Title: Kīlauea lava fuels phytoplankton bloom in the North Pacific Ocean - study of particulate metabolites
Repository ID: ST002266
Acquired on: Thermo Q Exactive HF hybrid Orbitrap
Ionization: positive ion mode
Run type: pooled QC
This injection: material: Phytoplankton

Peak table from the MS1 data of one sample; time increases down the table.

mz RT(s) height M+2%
112.0183 812 3.6e5 -
124.0414 812 9.5e4 -
254.9862 812 4.4e4 -
419.3159 812 4.1e4 -
190.9826 812 3.9e4 -
123.0406 814 7.3e5 -
123.0405 815 7.1e5 -
102.0411 815 5.2e4 -
144.9941 815 4.9e4 -
244.9574 816 5.1e4 -
246.9544 816 4.2e4 -
535.8387 817 1.6e5 -
494.8119 817 1.3e5 -
303.8838 817 7.6e4 -
199.9881 817 4.1e5 -
170.4694 817 4.3e4 -
132.0353 817 7.5e4 -
197.0203 817 6.6e4 -
111.0206 818 8.9e5 -
133.5301 818 4.6e4 -
104.0373 818 5.8e4 -
131.0350 818 5.4e4 -
199.9881 819 2.9e5 -
103.9559 819 2.3e5 -
111.0206 820 5.5e5 -
131.0350 820 4.9e4 -
102.0422 820 4.6e4 -
144.9697 823 4.9e4 -
102.0275 823 4.8e4 -
91.0296 824 1.2e5 -
144.9935 824 4.7e4 -
102.0414 824 4.5e4 -
124.0414 825 9.1e4 -
123.0406 826 7.6e5 -
111.0205 827 5.2e5 -
199.9881 827 2.8e5 -
197.0201 827 4.3e4 -
111.0205 828 5.2e5 -
215.9800 828 2.8e5 -
494.3197 828 9.2e4 -
477.2931 828 7.8e4 -
131.0351 828 4.9e4 -
197.0201 830 4.3e4 -
199.9881 831 2.7e5 -
124.0419 832 9.1e4 -
144.9938 832 4.9e4 -
102.0410 832 4.6e4 -
131.0351 832 4.9e4 -
91.0296 833 1.2e5 -
103.9559 833 2.2e5 -
111.0206 834 5.3e5 -
532.4119 834 4.3e4 -
531.4084 834 7.3e4 -
199.9881 834 2.5e5 -
91.0296 834 1.1e5 -
105.0451 835 1.0e5 -
101.0795 836 4.8e4 -
199.9881 837 2.5e5 -
197.0199 837 4.1e4 -
144.9956 837 4.3e4 -
233.8718 838 1.7e5 -
91.0296 838 1.3e5 -
222.5801 838 4.6e4 -
131.0351 838 4.3e4 -
235.8689 839 5.9e4 -
197.0201 839 4.1e4 -
111.0206 839 5.6e5 -
291.9334 839 6.0e4 -
123.0406 840 8.0e5 -
197.0201 841 4.1e4 -
111.0206 842 5.4e5 -
95.0496 842 5.3e4 -
222.5815 842 4.0e4 -
123.0406 842 8.2e5 -
509.5047 843 8.5e4 -
102.0414 843 4.3e4 -
199.9881 844 2.3e5 -
156.9907 844 1.1e5 -
131.0350 844 4.5e4 -
111.0206 845 5.2e5 -
197.0201 845 4.0e4 -
105.0451 846 1.1e5 -
291.8304 846 9.0e4 -
214.9427 846 3.2e5 -
124.0413 846 1.0e5 -
231.8748 847 1.5e5 -
222.5811 848 4.4e4 -
111.0206 849 5.2e5 -
91.0296 849 1.3e5 -
537.5360 850 5.6e4 -
199.9881 852 2.5e5 -
131.0351 852 4.4e4 -
111.0206 853 4.9e5 -
124.0425 853 9.6e4 -
91.0296 853 1.2e5 -
102.0275 853 4.8e4 -
95.0497 853 4.4e4 -
105.0451 854 1.0e5 -
111.5223 856 5.6e4 -
144.9709 857 4.5e4 -
536.1660 858 2.6e5 24
95.0609 861 6.9e4 -
95.0496 861 4.5e4 -
293.8275 862 4.6e4 -
91.0296 863 1.3e5 -
144.9931 864 4.9e4 -
215.9800 865 2.3e5 -
559.5179 866 8.4e4 -
582.5940 866 4.3e4 -
111.0206 867 5.4e5 -
222.5818 867 4.1e4 -
547.3998 867 4.0e4 -
310.8626 868 3.9e4 -
91.0296 869 1.2e5 -
105.0451 869 1.1e5 -
115.0603 869 4.0e4 -
124.0413 870 9.3e4 -
144.9938 870 5.2e4 -
92.0374 872 3.7e5 -
144.9706 872 4.9e4 -
565.5672 873 4.5e4 -
105.0451 873 1.1e5 -
131.0351 875 4.2e4 -
91.0296 876 1.3e5 -
91.0296 878 1.1e5 -
520.4367 878 6.6e4 -
91.0296 880 1.2e5 -
105.0451 880 1.1e5 -
512.5043 881 6.2e4 -
131.0351 881 4.5e4 -
105.0451 882 1.1e5 -
144.9708 882 5.4e4 -
123.0406 883 7.2e5 -
111.0206 883 4.6e5 -
610.1847 885 8.2e4 30
91.0296 886 1.2e5 -
566.5707 887 5.0e5 -
111.0206 887 4.6e5 -
91.0296 887 1.2e5 -
567.5741 888 9.3e4 -
587.5491 888 7.2e4 -
111.0206 890 4.5e5 -
91.0296 890 1.3e5 -
105.0451 890 1.0e5 -
308.7627 892 3.9e4 -
91.0296 893 1.3e5 -
105.0451 893 9.1e4 -
680.4807 894 3.0e5 12
708.5121 894 1.3e5 15
111.5222 895 4.2e4 -
105.0451 898 1.1e5 -
106.0529 898 5.4e4 -
91.0296 900 1.2e5 -
144.9962 900 5.1e4 -
105.0451 901 9.9e4 -
289.8334 901 7.2e4 -
123.0405 903 7.1e5 -
111.0205 904 4.1e5 -
105.0451 904 1.0e5 -
91.0296 906 1.2e5 -
124.0413 906 8.7e4 -
115.0603 906 4.0e4 -
111.0206 906 4.2e5 -
593.5983 907 2.2e5 11
144.9936 908 4.9e4 -
105.0451 909 9.4e4 -
91.0296 910 1.1e5 -
115.0590 911 5.2e4 -
105.0451 912 1.0e5 -
111.0206 914 4.1e5 -
184.0303 914 1.6e5 -
540.5356 915 5.7e4 -
105.0451 915 1.0e5 -
216.0961 917 5.1e4 -
105.0451 918 1.0e5 -
750.4073 920 4.4e4 -
144.9700 920 4.2e4 -
111.0206 922 3.6e5 -
105.0451 922 1.0e5 -
91.0296 924 1.1e5 -
105.0451 924 9.6e4 -
105.0451 927 1.1e5 -
144.9708 927 6.3e4 -
91.0296 929 1.1e5 -
111.0206 932 3.7e5 -
216.0962 933 6.0e4 -
105.0451 933 9.9e4 -
215.0895 934 7.6e4 -
115.0602 935 4.4e4 -
91.0296 936 1.1e5 -
111.0206 937 3.5e5 -
340.0474 941 5.4e4 -
216.0961 942 4.9e4 -
115.0602 942 4.3e4 -
91.0296 943 1.1e5 -
105.0450 943 9.5e4 -
105.0451 945 9.5e4 -
111.0206 945 3.3e5 -
115.0602 947 4.3e4 -
105.0451 948 9.3e4 -
105.0451 951 9.1e4 -
715.0644 952 1.7e5 -
719.0585 952 4.5e4 -
105.0451 958 9.8e4 -
164.9205 960 7.1e4 -
182.0330 963 4.0e5 -
115.0596 963 5.3e4 -
105.0451 966 8.9e4 -
717.0614 972 1.0e5 -
216.0958 972 5.3e4 -
144.9942 972 4.8e4 -
216.0964 975 5.1e4 -
105.0451 977 9.1e4 -
338.0503 978 7.3e4 -
144.9934 978 6.1e4 -
115.0603 979 4.5e4 -
115.0592 983 5.7e4 -
709.0733 990 1.0e5 -
115.5574 990 7.4e4 -
144.9946 991 4.9e4 -
105.0451 991 8.8e4 -
115.0602 992 4.4e4 -
297.9359 996 4.4e4 -
711.0703 997 1.9e5 -
336.0532 998 3.8e4 -
248.1699 1001 3.8e4 -
713.0673 1001 2.3e5 -
115.0593 1002 5.5e4 -
152.0567 1005 6.0e4 -
144.9944 1006 4.5e4 -
144.9708 1007 4.6e4 -
115.0592 1010 5.8e4 -
104.1074 1012 1.4e5 -
144.9951 1014 5.2e4 -
114.5587 1014 4.1e5 -
144.9708 1014 5.0e4 -
194.0098 1015 1.4e5 -
294.7821 1017 4.0e4 -
277.8501 1017 4.5e4 -
273.8558 1023 5.9e4 -
144.9708 1027 4.5e4 -
292.7849 1028 5.2e4 -
115.0592 1032 5.8e4 -
115.0595 1035 5.5e4 -
179.0638 1040 4.8e4 -
115.0603 1040 4.4e4 -
215.0894 1040 4.9e4 -
187.1264 1041 7.3e4 -
217.8943 1041 9.1e4 -
275.8530 1042 8.0e4 -
144.9705 1046 5.3e4 -
317.8195 1046 5.2e4 -
144.9946 1047 4.3e4 -
115.0602 1047 4.2e4 -
250.9879 1048 7.6e4 -
115.0602 1050 4.5e4 -
315.8224 1050 4.0e4 -
158.1540 1051 8.4e4 -
215.8972 1051 8.4e4 -
110.5220 1052 4.5e4 -
144.9709 1055 4.3e4 -
110.5220 1056 4.5e4 -
722.0169 1060 6.6e4 -
144.9706 1060 5.0e4 -
200.9622 1061 1.0e5 -
343.0058 1061 7.8e4 -
196.0069 1061 1.1e5 -
345.0028 1062 6.4e4 -
173.0785 1063 5.5e4 -
174.1278 1063 5.3e4 -
144.9682 1063 5.2e4 -
716.0257 1063 1.2e5 -
341.0087 1064 4.4e4 -
198.9651 1064 1.4e5 -
727.9335 1064 4.3e4 -
724.9752 1066 6.3e4 -
254.8237 1066 4.5e4 -
720.0198 1066 1.1e5 -
198.8622 1066 8.7e4 -
281.9582 1066 5.0e4 -
169.1699 1067 5.6e4 -
121.9746 1068 4.4e4 -
140.9036 1068 4.9e4 -
718.0227 1069 1.3e5 -
414.7048 1069 5.0e4 -
722.9782 1069 7.4e4 -
720.9811 1069 7.2e4 -
225.1961 1069 6.5e4 -
347.9611 1069 4.7e4 -
726.9722 1069 4.0e4 -
296.7903 1071 1.0e5 -
256.8207 1071 5.7e4 -
196.8652 1072 8.7e4 -
514.6303 1072 4.0e4 -
110.0716 1074 6.7e4 -
306.8191 1074 5.3e4 -
107.9672 1074 5.3e4 -
314.7794 1074 4.8e4 -
138.9065 1075 7.8e4 -
144.9964 1075 4.2e4 -
231.9285 1075 6.7e4 -
144.9934 1075 5.6e4 -
396.7157 1075 5.4e4 -
170.0964 1076 2.5e5 -
217.1046 1076 8.1e4 -
714.0287 1076 6.5e4 -
190.9019 1076 5.8e4 -
398.7128 1076 5.1e4 -
365.1361 1076 4.7e4 -
221.8997 1076 2.0e5 -
105.9541 1076 1.4e5 -
425.2875 1076 1.1e5 -
298.7874 1076 1.1e5 -
180.8731 1076 9.7e4 -
203.9336 1076 6.9e4 -
223.8967 1076 6.4e4 -
218.1571 1076 4.9e4 -
145.9855 1077 8.8e5 -
200.1466 1077 4.5e5 -
103.9559 1077 3.4e5 -
136.0216 1077 1.7e5 -
162.9070 1077 8.2e4 -
147.9773 1077 6.9e4 -
96.9223 1077 6.1e4 -
262.9262 1077 5.1e4 -
173.0673 1077 7.8e4 -
